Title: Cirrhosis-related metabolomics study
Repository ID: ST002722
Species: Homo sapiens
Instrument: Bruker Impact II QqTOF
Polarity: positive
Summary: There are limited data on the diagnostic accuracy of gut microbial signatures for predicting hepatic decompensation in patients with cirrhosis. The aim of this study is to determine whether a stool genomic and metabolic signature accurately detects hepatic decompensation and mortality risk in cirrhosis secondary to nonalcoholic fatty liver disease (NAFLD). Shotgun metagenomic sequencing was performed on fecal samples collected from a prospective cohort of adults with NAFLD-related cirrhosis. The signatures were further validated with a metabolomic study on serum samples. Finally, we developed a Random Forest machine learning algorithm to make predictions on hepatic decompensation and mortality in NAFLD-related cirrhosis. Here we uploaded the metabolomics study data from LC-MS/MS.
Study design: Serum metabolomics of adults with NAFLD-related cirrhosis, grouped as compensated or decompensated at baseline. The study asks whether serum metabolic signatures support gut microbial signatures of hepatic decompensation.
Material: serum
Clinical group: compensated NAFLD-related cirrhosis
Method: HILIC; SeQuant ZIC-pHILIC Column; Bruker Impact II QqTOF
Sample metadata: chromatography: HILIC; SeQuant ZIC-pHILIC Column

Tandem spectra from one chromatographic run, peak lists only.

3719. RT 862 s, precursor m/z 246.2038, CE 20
{"peak_list": [[246.206, 1000], [88.076, 292]]}

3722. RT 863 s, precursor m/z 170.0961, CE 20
{"peak_list": [[96.069, 1000], [170.093, 471]]}

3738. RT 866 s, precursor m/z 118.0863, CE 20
{"peak_list": [[118.087, 1000]]}

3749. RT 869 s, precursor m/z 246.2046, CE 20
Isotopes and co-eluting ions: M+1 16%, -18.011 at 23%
{"peak_list": [[246.206, 1000], [88.076, 225]]}

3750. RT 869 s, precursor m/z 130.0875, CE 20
{"peak_list": [[84.081, 1000]]}

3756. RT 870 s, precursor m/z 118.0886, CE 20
{"peak_list": [[118.087, 1000]]}

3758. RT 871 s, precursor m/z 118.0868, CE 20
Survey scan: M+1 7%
{"peak_list": [[118.086, 1000]]}

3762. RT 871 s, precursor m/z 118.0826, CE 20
{"peak_list": [[118.086, 1000]]}

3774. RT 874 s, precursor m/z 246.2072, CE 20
{"peak_list": [[246.206, 1000], [228.196, 245]]}

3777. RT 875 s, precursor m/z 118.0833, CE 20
{"peak_list": [[118.087, 1000]]}

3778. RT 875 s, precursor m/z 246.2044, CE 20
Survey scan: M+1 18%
{"peak_list": [[246.207, 1000]]}

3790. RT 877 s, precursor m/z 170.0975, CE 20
{"peak_list": [[96.067, 1000]]}

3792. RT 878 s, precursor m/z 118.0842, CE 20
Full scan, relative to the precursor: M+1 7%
{"peak_list": [[118.087, 1000]]}

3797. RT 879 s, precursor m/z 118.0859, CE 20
{"peak_list": [[118.087, 1000]]}

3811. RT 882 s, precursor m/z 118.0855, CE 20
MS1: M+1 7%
{"peak_list": [[118.086, 1000]]}

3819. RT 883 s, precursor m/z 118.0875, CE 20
{"peak_list": [[118.087, 1000]]}

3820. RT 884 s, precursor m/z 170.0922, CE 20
{"peak_list": [[96.068, 1000]]}

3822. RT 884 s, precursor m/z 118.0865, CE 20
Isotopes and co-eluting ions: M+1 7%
{"peak_list": [[118.086, 1000]]}

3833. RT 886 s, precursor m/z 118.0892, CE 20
{"peak_list": [[118.087, 1000], [72.081, 282]]}

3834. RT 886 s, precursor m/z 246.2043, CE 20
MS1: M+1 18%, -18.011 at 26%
{"peak_list": [[246.206, 1000], [88.076, 328]]}

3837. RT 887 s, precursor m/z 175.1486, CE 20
{"peak_list": [[84.081, 1000], [130.086, 496], [175.146, 247]]}

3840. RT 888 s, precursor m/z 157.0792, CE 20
{"peak_list": [[110.072, 1000], [83.060, 228], [93.046, 106], [98.976, 106], [95.061, 88], [82.053, 80]]}

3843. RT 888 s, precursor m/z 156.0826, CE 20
{"peak_list": [[110.072, 1000], [83.061, 231], [93.045, 126], [82.052, 108], [98.976, 77]]}

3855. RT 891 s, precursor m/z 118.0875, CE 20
{"peak_list": [[118.087, 1000]]}

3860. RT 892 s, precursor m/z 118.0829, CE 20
{"peak_list": [[118.086, 1000]]}

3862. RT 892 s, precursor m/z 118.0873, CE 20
{"peak_list": [[118.087, 1000]]}

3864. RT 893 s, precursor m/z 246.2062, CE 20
{"peak_list": [[246.205, 1000], [228.196, 363]]}

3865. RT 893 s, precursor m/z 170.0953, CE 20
{"peak_list": [[96.068, 1000]]}

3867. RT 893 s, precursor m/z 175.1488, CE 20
{"peak_list": [[84.081, 1000], [130.086, 349], [175.145, 252]]}

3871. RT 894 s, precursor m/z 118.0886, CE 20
{"peak_list": [[118.086, 1000]]}
